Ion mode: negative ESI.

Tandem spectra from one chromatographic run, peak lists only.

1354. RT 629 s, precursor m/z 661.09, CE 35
422.82	8
454.89	100
599.32	24
600.38	8
601.45	3
628.88	2

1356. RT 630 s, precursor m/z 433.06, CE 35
226.93	2
368.89	17
369.96	2
400.82	100
401.91	13

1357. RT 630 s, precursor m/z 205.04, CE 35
110.92	11
172.82	100

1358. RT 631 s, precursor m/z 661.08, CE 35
422.95	10
454.96	100
599.25	10
600.29	4
628.78	2

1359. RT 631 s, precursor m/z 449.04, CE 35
172.93	2
205.03	4
384.86	21
414.99	2
416.80	100
417.77	7

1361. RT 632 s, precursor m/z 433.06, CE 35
368.89	16
369.96	3
400.86	100
401.92	13

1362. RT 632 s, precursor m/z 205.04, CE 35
111.00	11
172.98	100

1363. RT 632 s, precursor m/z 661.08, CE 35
422.98	8
454.83	100
599.29	5
600.28	3
628.84	2

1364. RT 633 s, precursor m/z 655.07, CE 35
384.79	9
416.84	21
448.80	100

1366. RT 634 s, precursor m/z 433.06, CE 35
368.88	19
370.03	3
400.88	100
401.98	13

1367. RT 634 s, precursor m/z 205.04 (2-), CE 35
111.05	12
172.83	100

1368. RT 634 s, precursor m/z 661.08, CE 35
422.92	9
454.91	100
599.29	4

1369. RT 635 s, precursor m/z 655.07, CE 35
384.80	9
416.79	21
448.81	100

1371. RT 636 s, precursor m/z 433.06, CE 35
368.97	19
370.01	2
400.86	100
402.01	10

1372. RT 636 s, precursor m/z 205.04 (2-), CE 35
110.93	12
172.91	100

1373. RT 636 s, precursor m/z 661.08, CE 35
422.91	10
454.87	100
599.36	5
628.61	3

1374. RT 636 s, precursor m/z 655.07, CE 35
384.86	9
416.77	21
448.80	100

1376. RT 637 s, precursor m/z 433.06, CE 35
368.94	19
369.97	3
400.86	100
401.83	15

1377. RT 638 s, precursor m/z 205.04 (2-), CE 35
110.94	13
172.91	100

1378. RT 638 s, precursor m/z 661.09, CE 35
422.89	9
454.87	100
599.32	4
628.54	2

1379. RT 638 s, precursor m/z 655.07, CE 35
384.83	8
416.83	22
448.83	100

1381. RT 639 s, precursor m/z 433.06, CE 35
205.08	2
368.85	19
369.97	2
400.88	100
401.89	13

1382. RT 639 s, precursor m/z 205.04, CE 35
110.94	18
172.90	100

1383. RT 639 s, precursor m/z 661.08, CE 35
423.00	10
454.88	100
599.34	6

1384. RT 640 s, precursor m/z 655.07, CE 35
384.75	9
416.81	23
448.89	100

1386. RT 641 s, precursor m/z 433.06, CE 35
205.09	4
226.96	2
368.86	16
369.87	2
400.89	100
401.95	11

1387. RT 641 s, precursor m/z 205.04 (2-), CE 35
110.95	25
142.92	2
172.85	100
173.98	2

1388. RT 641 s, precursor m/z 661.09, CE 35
422.99	9
454.84	100
599.32	7
600.27	3

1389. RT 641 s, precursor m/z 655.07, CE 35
298.93	2
384.78	5
416.80	23
448.82	100
622.65	2

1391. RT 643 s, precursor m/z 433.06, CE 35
205.08	12
226.92	2
368.87	11
400.94	100
401.87	12
